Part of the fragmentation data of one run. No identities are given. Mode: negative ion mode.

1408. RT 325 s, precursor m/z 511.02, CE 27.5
227.22:89 227.97:12 229.06:10 255.14:31 272.33:13 281.32:100 282.29:83 283.34:91 284.11:50 313.32:17 354.54:26 356.31:12 383.20:29 387.04:15 395.61:17 423.27:40 424.18:18 425.38:28 431.67:16 454.77:19 465.46:17 467.56:13 468.61:25 479.54:13 480.51:9 492.32:45 496.58:19 497.33:34

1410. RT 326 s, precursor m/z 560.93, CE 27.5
255.43:3 279.22:100 280.30:29 281.29:3 297.30:35 298.35:10 299.22:2 417.11:2 427.32:64 428.41:21 429.47:10

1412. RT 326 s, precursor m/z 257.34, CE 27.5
193.96:6 238.22:89 239.31:12 257.29:100

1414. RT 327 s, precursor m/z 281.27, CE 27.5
96.87:6 126.90:2 135.05:2 184.25:2 261.28:4 263.18:100 264.27:38 281.28:74

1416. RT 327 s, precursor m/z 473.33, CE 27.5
205.11:68 206.16:12 267.19:17 268.07:3 277.28:2 401.31:3 416.26:3 443.30:14 444.41:4 457.26:84 458.29:71 459.37:11 473.36:100

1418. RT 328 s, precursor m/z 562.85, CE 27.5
256.14:11 258.93:22 271.22:38 279.57:13 280.98:23 283.17:33 297.40:80 325.48:100 338.21:29 363.03:37 365.22:72 427.58:64 428.36:14 430.00:92 492.18:25 495.25:59 496.24:18 505.47:22 517.79:13 531.50:22 532.76:47 533.69:37 535.25:13 536.53:26 545.49:34 548.34:20 549.21:43 561.25:45

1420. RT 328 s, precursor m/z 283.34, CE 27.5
96.12:5 125.14:2 169.23:2 207.17:2 246.53:4 264.24:100 265.48:3 283.36:18

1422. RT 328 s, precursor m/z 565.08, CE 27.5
281.22:100 282.21:15

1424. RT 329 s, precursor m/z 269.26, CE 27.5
241.03:1 251.26:30 252.22:2 269.27:100

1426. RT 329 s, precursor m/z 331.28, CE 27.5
233.19:11 287.30:81 288.28:5 313.21:100 314.27:28 331.23:4

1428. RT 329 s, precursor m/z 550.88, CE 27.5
268.25:23 269.22:36 281.22:100 283.13:30 297.18:62 321.44:19 364.48:16 366.23:22 404.20:23 417.53:38 419.43:32 461.58:22 463.53:20 475.65:24 477.87:35 478.48:89 489.50:31 491.43:20 493.23:36 503.73:39 505.50:71 506.39:56 519.48:79 520.35:29 531.34:37 532.30:54 533.47:49 534.57:27

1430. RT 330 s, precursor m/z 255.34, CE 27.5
110.84:2 142.12:1 155.01:1 179.26:2 184.82:1 201.99:1 211.03:1 217.97:2 226.11:2 235.80:1 237.25:16 238.31:2 239.02:1 255.17:100

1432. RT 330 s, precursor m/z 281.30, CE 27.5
81.04:8 95.10:3 97.08:10 140.82:5 197.04:15 251.05:17 262.40:15 263.30:100 264.29:19 281.34:89

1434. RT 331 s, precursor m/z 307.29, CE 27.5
182.13:2 271.30:4 287.38:5 289.31:100 290.33:27

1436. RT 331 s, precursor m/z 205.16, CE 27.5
189.09:4 190.13:1 205.12:100

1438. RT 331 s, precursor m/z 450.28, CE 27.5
253.20:100 254.23:14

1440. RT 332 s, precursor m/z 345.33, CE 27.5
313.40:100 314.28:14 331.35:3

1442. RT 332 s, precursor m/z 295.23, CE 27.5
153.16:3 169.92:2 181.03:2 182.19:3 183.36:3 188.88:3 211.03:2 222.91:7 225.39:6 233.40:2 236.26:4 237.03:4 246.56:4 251.04:8 266.16:2 267.29:4 275.24:4 277.14:100 278.27:13 279.06:4 280.31:3 281.08:7 291.24:7 293.61:3 295.21:49

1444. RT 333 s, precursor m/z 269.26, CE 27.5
142.94:1 153.30:2 154.02:1 162.20:1 179.27:3 188.99:3 199.00:2 204.94:1 211.26:1 211.96:1 222.07:1 224.06:1 225.04:5 226.27:3 227.14:1 229.11:3 233.07:2 239.10:1 241.38:1 251.07:36 252.34:5 254.20:4 267.24:1 269.21:100

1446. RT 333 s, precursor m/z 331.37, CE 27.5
313.29:100 314.28:24 331.36:4

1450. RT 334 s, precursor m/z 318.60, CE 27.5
186.87:4 220.20:2 237.27:3 261.98:4 273.14:7 274.26:3 285.02:3 289.26:3 297.40:24 298.56:100 299.42:16 303.13:3 303.79:5 313.64:4

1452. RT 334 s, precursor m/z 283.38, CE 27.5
82.98:3 97.18:1 135.05:4 153.95:2 161.12:2 163.04:2 174.17:5 181.18:2 186.14:3 186.92:2 189.32:7 191.81:2 199.10:3 211.04:4 213.96:3 225.26:2 228.83:2 251.01:3 255.26:4 265.23:68 266.22:27 281.22:2 283.31:100

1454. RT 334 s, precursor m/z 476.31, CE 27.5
195.92:2 279.17:100 280.23:8

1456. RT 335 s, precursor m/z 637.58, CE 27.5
295.11:4 317.47:20 318.54:100 319.65:4 331.21:3 353.34:3 505.39:41 506.38:13 580.46:3 619.18:2 620.64:2

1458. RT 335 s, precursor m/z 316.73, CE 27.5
272.30:10 285.59:4 296.56:43 297.55:100 316.63:7

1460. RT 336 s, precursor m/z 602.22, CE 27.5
223.15:13 243.49:11 291.27:43 295.02:100 302.08:13 318.40:17 330.01:13 455.35:14 481.63:15 489.63:15 500.66:29 501.84:75 508.39:17 509.29:11 510.30:16 527.17:48 528.59:17 533.34:15 540.33:34 541.65:11 543.71:15 544.53:21 545.86:13 554.80:25 557.38:37 560.39:39 575.56:20 584.53:38

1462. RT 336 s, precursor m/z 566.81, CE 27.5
208.14:19 211.45:17 272.33:16 281.48:61 310.29:23 336.31:40 337.58:68 342.87:27 347.97:24 352.52:98 356.02:23 361.50:26 381.38:31 428.32:19 460.40:22 477.54:35 482.33:30 507.53:45 508.36:17 511.59:34 518.69:100 519.69:51 522.31:99 523.75:32 535.64:20 537.18:26 548.57:18 552.43:23

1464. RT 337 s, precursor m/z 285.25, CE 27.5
242.31:3 266.26:100 267.19:3 285.38:16

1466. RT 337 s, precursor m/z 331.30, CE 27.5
313.28:100 314.27:21 331.28:5

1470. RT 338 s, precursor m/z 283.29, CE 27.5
95.02:3 174.26:5 189.31:3 265.22:58 266.46:15 283.39:100

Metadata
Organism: Rattus norvegicus
Mass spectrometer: Thermo Q Exactive Orbitrap
Method: negative mode, reversed phase C18-PFP
Material: brain tissue
Sample: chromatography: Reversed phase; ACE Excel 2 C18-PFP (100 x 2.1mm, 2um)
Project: Cocaine administration and withdrawal
Accession: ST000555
